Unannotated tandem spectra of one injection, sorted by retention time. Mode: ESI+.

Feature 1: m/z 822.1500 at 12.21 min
[91.0575,1.00]
[114.0735,0.04]
[149.0452,0.38]
[167.0556,0.84]
[221.0852,0.07]
[223.0643,0.04]
[225.0439,0.25]
[237.9274,0.03]
[239.0952,0.55]
[283.0295,0.06]
[285.0104,0.05]
[299.0617,0.53]
[344.9773,0.14]
[355.0718,0.12]
[359.0294,0.15]
[377.4246,0.03]
[393.8081,0.04]
[415.0356,0.19]
[418.9962,0.21]
[460.9510,0.25]
[475.0046,0.05]
[478.9604,0.07]
[489.0565,0.04]
[493.0168,0.06]
[534.9680,0.25]
[549.0223,0.21]
[552.9791,0.05]
[594.9366,0.24]
[608.9940,0.25]
[623.0414,0.05]
[673.1464,0.04]
[679.9356,0.03]
[683.0045,0.15]

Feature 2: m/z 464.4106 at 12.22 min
[81.0702,0.06]
[91.0544,0.05]
[93.0701,0.05]
[119.0857,0.10]
[133.1015,0.04]
[136.1121,0.12]
[151.1121,0.05]
[168.1385,0.81]
[200.1647,1.00]
[432.3839,0.07]

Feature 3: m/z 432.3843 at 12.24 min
[81.0701,0.04]
[91.0543,0.22]
[93.0700,0.37]
[95.0856,0.04]
[109.0650,0.03]
[110.0965,0.06]
[119.0857,0.80]
[121.1013,0.03]
[136.1123,1.00]
[138.1279,0.05]
[151.1120,0.33]
[168.1385,0.47]
[400.3577,0.06]

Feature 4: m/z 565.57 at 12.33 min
[281.2954,0.27]
[282.2793,0.97]
[299.3060,0.18]
[309.3263,0.26]
[310.3106,1.00]
[327.3371,0.20]
[565.5662,0.14]

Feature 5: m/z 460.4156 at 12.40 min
[81.0702,0.03]
[91.0543,0.08]
[93.0701,1.00]
[105.0700,0.06]
[107.0856,0.06]
[110.0965,0.13]
[133.1014,0.78]
[150.1280,0.07]
[151.1121,0.62]
[168.1387,0.35]
[310.3109,0.18]

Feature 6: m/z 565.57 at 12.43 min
[281.2953,0.29]
[282.2793,0.99]
[299.3059,0.18]
[309.3264,0.31]
[310.3105,1.00]
[327.3373,0.18]
[565.5651,0.12]

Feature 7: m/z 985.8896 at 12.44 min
[91.0575,0.19]
[149.0453,0.04]
[167.0564,0.10]
[223.0645,0.04]
[225.0439,0.04]
[239.0957,0.03]
[285.0116,0.03]
[299.0630,0.10]
[355.0718,0.07]
[359.0317,0.03]
[418.9970,0.07]
[685.6233,0.87]
[985.8890,1.00]

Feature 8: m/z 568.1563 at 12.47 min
[91.0575,0.27]
[107.0524,0.08]
[149.0452,0.16]
[163.0607,0.30]
[167.0556,0.28]
[181.0713,0.67]
[237.0797,0.11]
[283.0304,0.09]
[297.0461,0.32]
[299.0617,0.29]
[344.9771,0.62]
[357.0150,0.03]
[359.0301,0.06]
[415.0373,0.43]
[418.9962,0.05]
[431.0331,0.07]
[519.1030,1.00]

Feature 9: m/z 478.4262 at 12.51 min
[81.0702,0.04]
[95.0857,0.03]
[182.1542,0.84]
[214.1805,1.00]
[446.3996,0.08]

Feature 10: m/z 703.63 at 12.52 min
[91.0575,0.22]
[107.0523,0.02]
[149.0453,0.04]
[167.0557,0.10]
[181.0716,0.02]
[223.0645,0.02]
[225.0433,0.04]
[237.0803,0.02]
[239.0961,0.06]
[240.0970,0.02]
[285.0094,0.08]
[286.0105,0.04]
[287.0083,0.02]
[299.0619,0.13]
[300.0624,0.08]
[301.0603,0.04]
[344.9797,0.03]
[345.9778,0.03]
[355.0705,0.10]
[356.0709,0.11]
[357.0135,0.02]
[357.0680,0.06]
[359.0289,0.10]
[360.0297,0.09]
[361.0266,0.06]
[371.0622,0.03]
[371.1046,0.02]
[415.0356,0.03]
[416.0377,0.05]
[417.0372,0.03]
[445.0848,0.12]
[446.0851,0.15]
[447.0827,0.12]
[461.9522,0.02]
[462.9503,0.02]
[703.6337,1.00]

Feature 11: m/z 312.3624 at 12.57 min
[90.9768,0.02]
[107.9670,0.01]
[158.9644,0.01]
[271.3191,0.01]
[312.3617,1.00]

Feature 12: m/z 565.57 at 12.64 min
[281.2952,0.27]
[282.2793,1.00]
[299.3051,0.20]
[309.3264,0.28]
[310.3105,0.98]
[327.3370,0.20]
[565.5623,0.18]

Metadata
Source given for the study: environmental samples
Instrument: Q Exactive
Sample: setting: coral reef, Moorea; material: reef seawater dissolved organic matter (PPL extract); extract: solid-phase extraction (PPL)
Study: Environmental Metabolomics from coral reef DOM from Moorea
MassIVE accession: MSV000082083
